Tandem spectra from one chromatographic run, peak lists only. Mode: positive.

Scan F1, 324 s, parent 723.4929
strong (>30%): 689.560
medium (5-30%): 184.073 675.426 698.506

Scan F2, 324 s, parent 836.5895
strong (>30%): 804.555
medium (5-30%): 184.074 651.531 728.520 778.539 800.521

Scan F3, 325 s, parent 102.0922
strong (>30%): 60.048 60.084 102.092

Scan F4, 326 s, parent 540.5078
strong (>30%): 429.373
medium (5-30%): 59.063 165.092 211.098 463.380 470.364 498.318 505.405 505.448 523.414 540.504
weak (<5%): 191.108 498.403 498.445

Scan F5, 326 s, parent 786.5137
strong (>30%): 601.515 645.485 754.536 786.510
medium (5-30%): 184.074 575.501 760.524

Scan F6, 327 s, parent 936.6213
strong (>30%): 878.566 936.621
medium (5-30%): 184.073 900.553

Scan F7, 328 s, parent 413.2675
strong (>30%): 413.264
weak (<5%): 59.063 60.056 156.140 159.122 301.135 396.267

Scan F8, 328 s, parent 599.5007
strong (>30%): 264.270 413.266 464.446 599.505
medium (5-30%): 252.268 282.278 313.273 446.430 482.334 482.468
weak (<5%): 119.086

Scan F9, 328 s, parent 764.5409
strong (>30%): 184.074 730.538
medium (5-30%): 575.499 721.586

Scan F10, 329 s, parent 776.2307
strong (>30%): 730.534
medium (5-30%): 184.073 575.503 599.501 721.580 764.549 771.521
weak (<5%): 776.230

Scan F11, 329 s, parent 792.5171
strong (>30%): 730.535 792.512
medium (5-30%): 184.072 310.273 355.070 371.101 385.273 575.497 575.525 599.500 721.580 776.235 776.503 776.561
weak (<5%): 764.526

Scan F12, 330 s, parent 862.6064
strong (>30%): 675.534 804.550 860.539
medium (5-30%): 184.073 677.538 730.535 792.518 826.534

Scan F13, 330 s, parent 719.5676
strong (>30%): 184.075 692.517 719.566

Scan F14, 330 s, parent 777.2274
strong (>30%): 184.075 692.518 719.566

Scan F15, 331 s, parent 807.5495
strong (>30%): 184.074 692.524 719.564 807.559
medium (5-30%): 185.076 777.226
weak (<5%): 186.079

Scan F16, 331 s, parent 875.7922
strong (>30%): 807.561 854.570
medium (5-30%): 184.075 692.522 719.568

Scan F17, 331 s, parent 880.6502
strong (>30%): 184.074 185.077
medium (5-30%): 125.001 186.078 695.503 854.573 877.770
weak (<5%): 807.567

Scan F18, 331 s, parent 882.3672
strong (>30%): 184.074 880.575
medium (5-30%): 185.077 186.079 697.517

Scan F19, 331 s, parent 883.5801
strong (>30%): 697.514 880.576 883.579
medium (5-30%): 184.074 185.077 186.078 698.516

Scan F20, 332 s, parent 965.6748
strong (>30%): 878.569 882.574 883.575 916.523
medium (5-30%): 184.075 697.519 698.521 857.453 880.573

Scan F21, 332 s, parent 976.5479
strong (>30%): 878.567 916.520 976.536
medium (5-30%): 857.455 880.579 882.580 883.575 965.665
weak (<5%): 184.074

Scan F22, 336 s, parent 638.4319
strong (>30%): 609.383 621.308 638.431
medium (5-30%): 88.114 203.128 315.251 427.379 509.184 565.246
weak (<5%): 335.175

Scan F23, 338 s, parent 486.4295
strong (>30%): 469.385 486.430
medium (5-30%): 59.064 253.294 353.297
weak (<5%): 57.074 60.067 81.079 88.118 149.133 353.342 406.185 415.432 451.462 469.408

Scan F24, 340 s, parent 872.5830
strong (>30%): 184.074 830.571 872.583

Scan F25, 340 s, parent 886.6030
strong (>30%): 701.548 872.582
medium (5-30%): 184.074 830.559

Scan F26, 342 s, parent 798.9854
strong (>30%): 219.175 577.516 621.485 756.552 762.505 784.551
medium (5-30%): 184.073 599.498 704.573 784.481

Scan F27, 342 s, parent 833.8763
strong (>30%): 621.482 756.551 762.509 784.559
medium (5-30%): 184.073 185.075 219.175 577.522 599.507 649.534 704.573 762.589 799.542
weak (<5%): 186.079 614.521 649.509

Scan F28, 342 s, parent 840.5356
strong (>30%): 621.481 699.511 833.576 840.532
medium (5-30%): 184.073 577.518 580.533 649.519 697.507 698.507 756.554 762.509 782.546 784.554 834.532
weak (<5%): 185.077 219.174 579.528 599.502 704.566 781.549 823.562 834.580

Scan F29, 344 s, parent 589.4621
strong (>30%): 531.407
medium (5-30%): 59.064 273.188 345.210 589.460

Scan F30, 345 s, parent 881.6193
strong (>30%): 184.074 792.552
medium (5-30%): 185.077 696.506 750.565

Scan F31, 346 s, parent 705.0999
strong (>30%): 184.074
medium (5-30%): 185.077 186.078

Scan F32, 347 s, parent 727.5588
strong (>30%): 666.481 725.556 727.561
medium (5-30%): 542.490 544.497 668.485

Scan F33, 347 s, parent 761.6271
strong (>30%): 703.573
medium (5-30%): 184.074 725.555 727.559 761.621

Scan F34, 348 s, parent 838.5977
strong (>30%): 652.536 653.537 697.515
medium (5-30%): 651.531 780.552

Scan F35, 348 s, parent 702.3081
strong (>30%): 184.074
medium (5-30%): 59.063 119.084 119.091

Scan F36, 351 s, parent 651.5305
strong (>30%): 651.534
medium (5-30%): 193.017 289.184 379.215 547.403 564.427
weak (<5%): 119.088 129.071 131.086 145.103 211.027 341.306 361.207 634.445

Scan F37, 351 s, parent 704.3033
strong (>30%): 184.074
medium (5-30%): 185.076 651.534 686.563
weak (<5%): 702.329

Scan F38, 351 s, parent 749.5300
strong (>30%): 184.074 577.519 704.578
medium (5-30%): 185.077 749.537

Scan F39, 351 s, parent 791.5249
strong (>30%): 647.503 788.524
medium (5-30%): 603.532 650.512 791.533

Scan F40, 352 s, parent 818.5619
strong (>30%): 806.569 818.566
medium (5-30%): 184.074

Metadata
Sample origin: Mus musculus
Run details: material: retinal tissue; method: QTOF positive mode; sex: male; time: 1 year old
Project: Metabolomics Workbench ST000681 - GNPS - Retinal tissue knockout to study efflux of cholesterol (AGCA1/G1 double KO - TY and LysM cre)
